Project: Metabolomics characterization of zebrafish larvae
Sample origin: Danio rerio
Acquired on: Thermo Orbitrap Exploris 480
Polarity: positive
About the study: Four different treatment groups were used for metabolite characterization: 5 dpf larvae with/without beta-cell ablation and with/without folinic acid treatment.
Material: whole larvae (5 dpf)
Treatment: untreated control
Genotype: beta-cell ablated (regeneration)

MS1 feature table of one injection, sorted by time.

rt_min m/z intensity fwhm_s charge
6.30 272.186 1.3e5 4 -
6.30 346.055 1.2e5 14 -
6.30 439.292 1.0e5 4 -
6.30 233.096 9.5e4 3 -
6.30 304.187 8.6e4 5 -
6.31 112.051 4.2e5 7 -
6.31 229.182 4.2e5 4 -
6.31 188.128 4.0e5 13 1
6.31 294.145 2.8e5 4 -
6.31 157.170 8.5e4 3 -
6.32 213.115 3.2e5 3 -
6.32 251.106 8.9e4 5 -
6.32 202.038 8.3e4 3 -
6.33 274.101 3.6e5 3 -
6.33 328.223 2.7e5 6 -
6.33 205.071 2.3e5 15 -
6.33 355.369 2.1e5 4 1
6.33 296.158 1.5e5 3 -
6.33 292.129 1.5e5 5 -
6.33 347.268 1.2e5 9 -
6.33 230.059 1.1e5 5 -
6.33 205.041 9.8e4 3 -
6.33 260.222 9.3e4 20 -
6.33 199.144 9.3e4 5 -
6.34 389.149 3.3e5 5 1
6.34 298.097 2.8e5 26 -
6.34 314.207 2.5e5 5 1
6.34 429.100 1.1e5 14 -
6.34 411.131 8.9e4 6 -
6.34 426.277 8.6e4 3 -
6.34 231.116 7.9e4 3 -
6.35 174.185 4.1e5 3 -
6.35 363.166 4.1e5 5 1
6.35 253.118 3.6e5 9 1
6.35 403.198 2.6e5 5 1
6.35 315.127 2.1e5 3 -
6.35 245.177 1.4e5 10 -
6.35 305.113 1.0e5 4 -
6.35 290.171 9.9e4 16 -
6.35 272.122 7.9e4 11 -
6.36 247.094 5.9e5 17 1
6.36 546.488 2.6e5 8 1
6.36 280.129 1.6e5 4 -
6.36 304.212 1.4e5 8 -
6.36 219.134 9.8e4 5 -
6.36 270.120 9.2e4 8 -
6.38 276.070 3.3e5 7 1
6.38 252.109 1.5e5 23 -
6.38 186.039 1.2e5 13 -
6.38 417.296 8.0e4 5 -
6.38 288.253 7.5e4 12 -
6.39 258.124 6.4e5 4 1
6.39 85.076 4.7e5 3 -
6.39 229.110 4.4e5 3 -
6.39 156.636 2.8e5 5 2
6.39 245.092 2.2e5 5 1
6.39 124.087 1.6e5 10 -
6.39 337.143 1.6e5 35 -
6.39 285.156 1.4e5 8 -
6.39 410.129 1.3e5 15 -
6.39 312.264 1.1e5 4 -
6.39 227.070 1.1e5 8 -
6.39 307.096 1.0e5 5 -
6.39 202.021 9.3e4 10 -
6.39 283.129 7.7e4 4 -
6.40 299.105 2.0e5 6 -
6.40 345.192 1.8e5 3 -
6.40 429.271 1.6e5 9 1
6.40 162.046 1.6e5 6 -
6.40 167.011 1.4e5 10 -
6.40 274.238 1.4e5 17 -
6.40 359.229 9.5e4 9 -
6.40 434.161 7.4e4 6 -
6.41 156.152 2.5e5 3 -
6.41 328.134 1.9e5 5 -
6.41 288.142 1.3e5 5 -
6.41 306.152 1.1e5 5 -
6.42 136.062 3.2e5 35 -
6.42 237.124 1.7e5 5 -
6.42 321.086 9.5e4 5 -
6.43 259.086 7.7e5 7 1
6.44 214.163 2.9e5 5 -
6.44 227.064 2.4e5 4 -
6.44 304.082 8.3e4 5 -
6.44 264.090 8.2e4 7 -
6.44 159.028 7.5e4 11 -
6.45 302.196 2.0e5 9 -
6.45 274.055 1.9e5 5 -
6.45 404.145 1.6e5 5 -
6.45 234.062 1.6e5 8 -
6.45 209.104 1.1e5 12 -
6.45 129.066 1.1e5 26 -
6.45 206.067 1.0e5 6 -
6.45 153.139 9.4e4 4 -
6.47 312.061 2.8e5 6 -
6.47 305.092 2.1e5 6 -
6.47 159.146 1.2e5 3 -
6.47 130.050 1.0e5 5 -
6.47 474.199 8.4e4 7 -
6.48 198.105 5.4e5 5 -
6.48 220.087 4.8e5 7 -
6.48 307.044 3.6e5 6 1
6.48 300.075 3.2e5 6 -
6.48 172.060 1.3e5 8 -
6.48 234.145 1.2e5 7 -
6.48 316.049 9.8e4 6 -
6.48 268.089 9.5e4 5 -
6.48 273.102 9.1e4 8 -
6.48 314.146 7.7e4 5 -
6.49 302.150 4.8e5 15 1
6.49 278.093 3.8e5 8 -
6.49 227.043 1.3e5 8 -
6.49 145.047 1.2e5 8 -
6.49 186.058 1.1e5 31 -
6.49 94.045 8.5e4 4 -
6.49 400.119 8.1e4 8 -
6.49 253.076 7.3e4 6 -
6.50 348.104 7.4e5 5 1
6.50 244.108 6.0e5 4 1
6.50 187.108 1.7e5 4 -
6.50 300.116 1.6e5 5 -
6.50 232.191 7.3e4 10 -
6.51 442.120 2.1e5 5 -
6.51 152.047 1.4e5 7 -
6.51 201.052 1.3e5 8 -
6.51 367.144 1.2e5 6 -
6.51 255.097 7.6e4 12 -
6.52 314.161 3.3e5 4 1
6.52 244.129 1.7e5 8 -
6.52 420.138 1.6e5 5 -
6.52 447.136 1.5e5 5 -
6.52 298.249 1.3e5 5 -
6.52 425.154 1.1e5 5 -
6.53 186.112 3.6e5 7 1
6.53 210.110 2.1e5 6 -
6.53 149.628 1.6e5 5 -
6.53 246.145 1.4e5 10 -
6.53 295.103 8.2e4 7 -
6.53 102.128 8.1e4 8 -
6.55 153.054 6.1e5 7 1
6.55 273.121 2.1e5 7 -
6.55 177.123 1.7e5 4 -
6.55 196.021 1.1e5 7 -
6.55 192.011 1.1e5 9 -
6.55 300.181 1.0e5 8 -
6.55 175.036 9.0e4 7 -
6.55 637.189 8.6e4 5 -
6.55 262.201 8.4e4 22 -
6.55 135.030 7.8e4 6 -
6.55 161.055 7.5e4 6 -
6.55 255.243 7.5e4 15 -
6.55 264.217 7.2e4 15 -
6.56 162.059 5.4e5 7 -
6.56 197.115 2.7e5 7 -
6.56 268.129 1.1e5 9 -
6.57 168.052 3.5e5 7 -
6.57 175.042 2.7e5 8 -
6.57 163.109 1.8e5 6 -
6.57 760.223 1.7e5 5 -
6.57 219.134 1.6e5 9 -
6.57 210.062 9.5e4 6 -
6.57 761.455 8.5e4 7 1
6.57 759.220 7.9e4 4 -
6.57 191.016 7.7e4 8 -
6.58 194.118 2.2e5 35 -
6.58 655.183 1.5e5 4 1
6.58 153.041 1.1e5 7 -
6.58 199.999 1.0e5 33 -
6.58 184.041 8.0e4 7 -
6.59 244.154 3.8e5 6 1
6.59 387.112 2.8e5 7 1
6.59 265.075 2.1e5 9 1
6.59 357.177 1.9e5 5 -
6.59 326.092 1.3e5 7 -
6.59 218.081 1.0e5 7 -
6.59 188.176 1.0e5 22 -
6.59 279.180 1.0e5 7 -
6.59 526.153 1.0e5 5 -
6.59 170.129 9.8e4 21 -
6.59 341.062 9.7e4 7 -
6.59 111.092 8.1e4 21 -
6.59 506.206 7.4e4 5 -
6.60 154.138 3.3e5 8 -
6.60 74.096 2.4e5 88 -
6.60 99.092 8.9e4 14 -
6.61 356.147 4.7e5 4 1
6.61 345.102 3.5e5 6 1
6.61 389.142 3.0e5 5 1
6.61 235.108 2.0e5 7 -
6.62 411.125 3.9e5 5 1
6.62 289.176 2.1e5 7 -
6.62 526.176 1.4e5 5 1
6.62 343.086 1.1e5 6 -
6.62 306.049 1.1e5 7 -
6.64 120.081 3.4e5 2 -
6.64 213.187 2.6e5 5 -
6.65 402.130 7.7e5 5 1
6.65 282.156 7.0e5 7 1
6.65 202.034 3.7e5 10 -
6.65 156.040 2.6e5 7 -
6.65 200.197 1.8e5 20 -
6.65 178.123 9.5e4 21 -
6.65 249.061 7.3e4 7 -
6.66 228.080 5.8e5 5 1
6.66 296.149 3.0e5 5 1
6.66 157.076 3.0e5 7 -
6.66 146.060 3.0e5 6 -
6.66 206.094 1.7e5 6 -
6.66 314.207 1.6e5 8 1
6.66 170.060 1.5e5 7 -
6.66 144.081 1.4e5 5 -
6.66 198.062 1.4e5 9 -
6.66 346.055 1.2e5 6 -
6.66 282.057 1.1e5 9 -
6.66 130.065 8.9e4 7 -
6.66 160.076 7.5e4 7 -
6.66 176.011 7.3e4 5 -
6.67 89.107 1.8e5 26 -
6.67 160.037 1.7e5 5 -
6.67 218.128 1.4e5 7 -
6.67 200.104 9.5e4 7 -
6.68 497.163 5.3e5 7 1
6.68 158.084 4.4e5 7 -
6.68 239.090 3.2e5 7 -
6.68 221.092 1.4e5 7 -
6.68 278.047 1.3e5 9 -
6.68 219.076 1.1e5 6 -
6.68 228.098 9.4e4 9 -
6.68 283.151 7.4e4 7 -
6.68 409.186 7.3e4 5 -
6.69 220.083 4.7e5 7 1
6.69 475.180 2.6e5 6 1
6.69 74.096 2.2e5 18 -
6.69 307.144 1.8e5 4 1
6.69 262.119 8.2e4 5 -
6.69 227.079 7.9e4 5 -
6.69 320.084 7.2e4 8 -
6.70 716.206 1.9e5 5 -
6.70 167.083 1.7e5 5 -
6.70 403.172 1.5e5 4 -
6.70 261.073 1.0e5 9 -
6.70 194.067 9.1e4 7 -
6.72 178.134 6.9e5 5 1
6.72 176.113 5.7e5 7 -
6.72 149.060 3.4e5 7 -
6.72 359.125 1.8e5 14 1
6.72 239.113 1.6e5 6 -
6.72 103.054 1.4e5 7 -
6.72 257.259 1.0e5 18 -
6.72 190.086 1.0e5 8 -
6.72 441.136 9.9e4 3 -
6.72 248.077 9.1e4 5 -
6.72 715.203 8.0e4 5 -
6.72 388.135 7.8e4 7 -
6.72 257.094 7.4e4 10 -
6.72 175.110 7.2e4 7 -
6.73 210.050 1.2e5 7 -
6.73 174.112 8.2e4 35 -
6.74 131.049 1.5e5 7 -
6.74 379.149 1.3e5 7 -
6.74 430.162 1.2e5 12 -
6.74 503.161 1.2e5 5 -
6.74 161.129 8.4e4 12 -
6.74 515.182 7.4e4 3 -
6.75 519.220 3.6e5 5 1
6.75 252.073 3.5e5 8 -
6.75 330.203 2.7e5 11 1
6.75 77.091 2.5e5 11 -
6.75 224.092 2.0e5 7 -
6.75 487.179 1.8e5 4 -
6.75 499.200 1.7e5 4 -
6.75 116.071 1.5e5 18 -
6.75 89.620 1.4e5 11 -
6.75 167.083 1.3e5 5 -
6.75 439.169 8.9e4 7 -
6.75 541.202 8.8e4 4 -
6.75 277.093 8.1e4 5 -
6.76 256.090 6.1e5 11 -
6.76 112.051 5.3e5 6 -
6.76 282.049 3.1e5 5 -
6.76 95.115 2.4e5 20 -
6.76 119.055 2.4e5 6 -
6.76 301.096 1.0e5 7 -
6.76 260.039 8.7e4 3 -
6.76 450.245 8.6e4 4 -
6.77 136.087 7.0e5 4 1
6.77 278.096 4.5e5 5 -
6.77 204.044 4.1e5 6 1
6.77 134.106 3.8e5 7 -
6.77 259.086 2.6e5 9 -
6.77 294.070 2.0e5 4 -
6.77 175.119 1.8e5 10 -
6.77 255.111 1.7e5 6 -
6.77 335.128 1.4e5 4 -
6.77 274.055 1.2e5 7 -
6.77 408.180 8.9e4 16 -
6.77 341.089 7.5e4 3 -
6.78 139.119 6.3e5 7 -
6.78 297.102 5.5e5 6 -
6.78 214.092 9.8e4 7 -
6.78 405.123 9.7e4 5 -
6.78 173.128 8.3e4 6 -
6.78 359.229 8.1e4 7 -
6.79 257.075 6.1e5 4 1
6.79 133.099 3.4e5 7 -
6.79 273.048 3.0e5 4 -
6.79 276.181 1.9e5 6 -
6.79 416.261 1.3e5 5 -
6.79 176.066 1.1e5 5 -
6.79 278.086 7.6e4 3 -
6.79 235.050 7.3e4 5 -
6.80 270.120 2.8e5 7 1
6.80 342.170 2.3e5 5 -
6.80 72.081 1.9e5 31 -
6.80 326.192 1.2e5 5 -
6.80 267.095 1.1e5 3 -
6.80 345.187 9.9e4 5 -
6.80 488.309 9.8e4 5 -
6.80 528.397 7.9e4 6 -
6.80 227.064 7.7e4 3 -
6.82 256.104 4.5e5 6 -
6.82 255.119 2.7e5 13 1
6.82 126.066 2.5e5 4 -
6.82 211.069 2.2e5 5 -
6.82 366.187 1.4e5 5 -
6.82 122.081 1.3e5 20 -
6.82 230.070 7.6e4 6 -
6.82 220.087 7.5e4 5 -
6.83 369.123 2.7e5 5 1
6.83 189.087 2.6e5 4 -
6.83 272.099 2.2e5 7 -
6.83 379.104 1.4e5 6 -
6.83 453.194 1.2e5 4 -
6.84 142.620 2.1e5 7 -
6.84 290.135 1.2e5 9 -
6.84 202.119 8.0e4 7 -
6.85 284.233 5.1e5 10 1
6.85 450.106 1.7e5 6 -
6.85 317.230 1.5e5 18 -
6.85 363.126 7.6e4 5 -
6.86 133.061 6.6e5 5 -
6.86 189.123 3.3e5 9 -
6.86 389.203 3.1e5 6 1
6.86 280.090 2.7e5 5 -
6.86 241.082 1.9e5 5 -
6.86 219.134 1.8e5 6 -
6.86 413.142 1.4e5 4 -
6.86 292.053 1.2e5 5 -
6.86 242.075 1.0e5 4 -
6.86 371.083 8.9e4 18 -
6.86 233.150 8.2e4 12 -
6.86 169.036 8.2e4 4 -
6.86 286.086 8.0e4 4 -
6.86 153.054 7.5e4 5 -
6.86 282.134 7.4e4 5 -
6.87 149.080 6.0e5 5 -
6.87 202.180 5.0e5 5 1
6.87 347.117 3.1e5 6 1
6.87 132.110 2.6e5 13 -
6.87 230.158 1.2e5 20 -
6.87 260.161 1.1e5 5 -
6.87 172.097 9.9e4 7 -
6.87 147.115 8.6e4 5 -
6.87 277.097 7.2e4 5 -
6.88 166.051 1.6e5 26 -
6.88 158.117 9.4e4 5 -
6.90 306.081 5.2e5 5 1
6.90 311.098 4.1e5 5 -
6.90 186.112 1.8e5 5 -
6.90 199.144 1.3e5 6 -
6.91 203.139 3.5e5 10 -
6.91 288.112 2.1e5 5 -
6.91 322.055 2.1e5 5 -
6.91 327.072 1.6e5 5 -
6.91 224.092 1.5e5 7 -
6.91 228.129 1.2e5 4 -
6.92 110.071 5.2e5 3 -
6.92 475.276 3.6e5 4 1
6.92 204.028 2.0e5 5 -
6.92 357.114 1.6e5 4 -
6.92 342.170 1.5e5 3 -
6.92 175.071 1.3e5 4 -
6.92 130.086 1.1e5 10 -
6.92 224.125 1.1e5 3 -
6.92 461.261 1.1e5 3 -
6.92 330.141 1.1e5 3 -
6.92 199.059 1.1e5 3 -
6.92 176.074 1.1e5 4 -
6.92 326.208 9.9e4 6 -
6.92 230.139 9.9e4 4 -
6.92 90.091 9.4e4 16 -
6.92 138.116 7.6e4 5 -
6.93 177.078 7.2e5 7 -
6.93 119.082 3.5e5 5 -
6.93 158.012 2.0e5 43 -
6.93 334.128 1.9e5 5 -
6.93 167.070 1.4e5 5 -
6.93 498.243 1.3e5 5 -
6.93 385.135 1.3e5 4 -
6.93 92.110 1.1e5 7 -
